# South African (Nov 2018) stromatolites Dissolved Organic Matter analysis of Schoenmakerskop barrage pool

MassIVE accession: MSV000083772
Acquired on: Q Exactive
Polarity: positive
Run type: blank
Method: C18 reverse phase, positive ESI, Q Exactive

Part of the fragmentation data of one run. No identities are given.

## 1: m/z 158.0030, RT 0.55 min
125.0025 (100)
106.9920 (48)
97.0076 (36)
78.9972 (10)
111.9683 (4)

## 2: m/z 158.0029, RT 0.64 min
125.0025 (100)
106.9920 (51)
97.0076 (36)
78.9972 (11)

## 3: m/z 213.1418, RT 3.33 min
213.1417 (100)
145.0427 (27)
195.1310 (18)
129.0478 (17)
197.1103 (8)
179.0998 (5)
131.0270 (4)
147.0218 (1)
88.0757 (1)
113.0166 (1)

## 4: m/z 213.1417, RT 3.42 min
213.1417 (100)
145.0428 (29)
195.1311 (18)
129.0478 (16)
197.1103 (9)
179.1000 (5)
131.0272 (4)
147.0222 (2)
88.0758 (1)
113.0167 (1)

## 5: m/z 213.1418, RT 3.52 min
213.1419 (100)
145.0429 (27)
195.1312 (17)
129.0479 (17)
197.1106 (8)
179.1000 (5)
131.0272 (5)
147.0220 (2)
88.0760 (1)

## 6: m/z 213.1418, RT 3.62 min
213.1418 (100)
145.0428 (28)
195.1312 (19)
129.0479 (17)
197.1106 (8)
179.0999 (6)
131.0272 (5)
147.0221 (2)
113.0166 (1)

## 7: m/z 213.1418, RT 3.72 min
213.1418 (100)
145.0428 (25)
129.0479 (17)
195.1312 (17)
197.1105 (8)
179.0999 (5)
131.0272 (5)
147.0222 (2)
113.0166 (1)

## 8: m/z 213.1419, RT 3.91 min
213.1418 (100)
145.0428 (28)
195.1312 (19)
129.0479 (18)
197.1104 (9)
179.0999 (6)
131.0272 (5)
147.0220 (2)
113.0165 (1)

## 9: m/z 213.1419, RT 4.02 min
213.1418 (100)
145.0428 (29)
195.1312 (20)
129.0478 (19)
197.1105 (9)
179.0999 (6)
131.0271 (5)
147.0220 (2)
113.0164 (1)

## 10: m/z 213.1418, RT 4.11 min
213.1418 (100)
145.0428 (25)
195.1311 (17)
129.0478 (15)
197.1105 (9)
131.0271 (5)
179.0999 (5)
147.0220 (2)
113.0165 (1)

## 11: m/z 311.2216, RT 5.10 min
311.2195 (100)
293.2113 (37)
275.2004 (31)
237.1488 (18)
95.0492 (18)
109.0648 (13)
113.0596 (10)
251.1638 (9)
95.0854 (9)
107.0854 (7)
159.1170 (7)
85.0649 (6)
109.1011 (6)
93.0699 (6)
147.1165 (6)
135.0801 (6)
133.1010 (6)
81.0700 (6)
219.1745 (6)
99.0439 (5)
131.0854 (5)
173.1320 (5)
257.1890 (5)
121.1016 (5)
175.1116 (5)
111.0436 (5)
123.0804 (4)
177.1270 (4)
83.0854 (4)
149.0962 (4)
145.1006 (4)
167.1418 (4)
111.0802 (4)
135.1163 (4)
91.0541 (4)
161.1321 (4)

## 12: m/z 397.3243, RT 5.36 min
379.3138 (100)
397.3238 (37)
379.2282 (11)

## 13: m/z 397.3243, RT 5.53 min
379.3139 (100)
397.3237 (25)
379.2285 (11)

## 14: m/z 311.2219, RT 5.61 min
95.0491 (100)
151.0753 (89)
275.2006 (81)
311.2191 (57)
179.1431 (53)
235.1691 (49)
107.0491 (48)
293.2103 (47)
165.0909 (28)
257.1903 (23)
95.0855 (23)
81.0700 (22)
270.3151 (19)
109.1011 (19)
165.1277 (16)
99.0440 (15)
121.1013 (15)
109.0647 (14)
163.1119 (14)
269.3040 (14)
233.1896 (13)
127.0752 (13)
93.0699 (12)
83.0857 (12)
211.1691 (12)
123.1167 (12)
135.1169 (11)
119.0857 (11)
123.0800 (10)
147.0802 (10)
209.1170 (10)
149.1323 (9)
105.0698 (9)
139.1120 (9)
81.0336 (9)
137.0959 (8)

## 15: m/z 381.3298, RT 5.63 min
381.3297 (100)
145.0428 (18)
129.0478 (15)
363.3189 (7)
365.2983 (3)
131.0271 (2)
347.2879 (2)
147.0221 (1)
113.0166 (1)
86.0602 (1)

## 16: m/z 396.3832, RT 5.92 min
355.3763 (100)
379.3139 (30)
354.3729 (8)

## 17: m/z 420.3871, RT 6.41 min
378.3731 (100)
420.3834 (52)
171.1379 (17)
89.0598 (10)
151.0966 (7)

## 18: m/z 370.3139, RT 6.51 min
136.0425 (100)
370.3136 (36)
118.0318 (20)
95.0159 (17)
77.0055 (7)
111.1168 (6)

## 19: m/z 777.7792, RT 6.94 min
396.3833 (100)
382.4042 (66)
86.0600 (11)
354.3727 (11)
355.0703 (5)

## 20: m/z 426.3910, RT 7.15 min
366.3729 (100)
384.3831 (62)
312.3620 (32)
426.3949 (14)
408.4198 (9)
128.0705 (8)
167.0552 (4)
100.0757 (4)

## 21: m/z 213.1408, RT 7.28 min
213.1417 (100)
145.0428 (25)
195.1313 (17)
129.0477 (15)
197.1103 (8)
179.0998 (5)
131.0275 (4)
172.0092 (2)
147.0222 (1)
154.0614 (1)
196.1263 (1)

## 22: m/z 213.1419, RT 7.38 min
213.1417 (100)
145.0427 (23)
195.1311 (17)
129.0479 (15)
197.1103 (9)
179.1001 (6)
131.0272 (4)
196.1262 (2)
172.0092 (2)
147.0218 (2)
87.9771 (1)
113.0163 (1)
195.0945 (1)
88.0754 (1)
95.0156 (1)

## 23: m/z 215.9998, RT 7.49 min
87.9771 (100)
173.9886 (68)

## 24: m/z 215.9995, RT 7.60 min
87.9770 (100)
173.9885 (66)

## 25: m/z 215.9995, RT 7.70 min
87.9770 (100)
173.9885 (70)

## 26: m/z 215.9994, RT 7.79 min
87.9771 (100)
173.9886 (78)

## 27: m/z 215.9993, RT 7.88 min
87.9771 (100)
173.9885 (69)

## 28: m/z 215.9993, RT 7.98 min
87.9771 (100)
173.9886 (59)

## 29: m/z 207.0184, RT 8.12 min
115.9641 (100)
133.9746 (36)
165.1136 (20)
184.0019 (15)
190.0972 (11)
148.0868 (9)
165.9905 (9)
149.0709 (7)
156.9907 (6)
116.9719 (5)
124.0871 (5)

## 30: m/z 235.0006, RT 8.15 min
99.9870 (100)
117.9975 (74)
206.9787 (37)
188.9680 (32)
170.9576 (29)
211.9841 (18)
229.9947 (16)
136.0080 (16)
76.9712 (13)
152.9470 (13)
193.9297 (9)
141.0133 (6)
211.9398 (6)
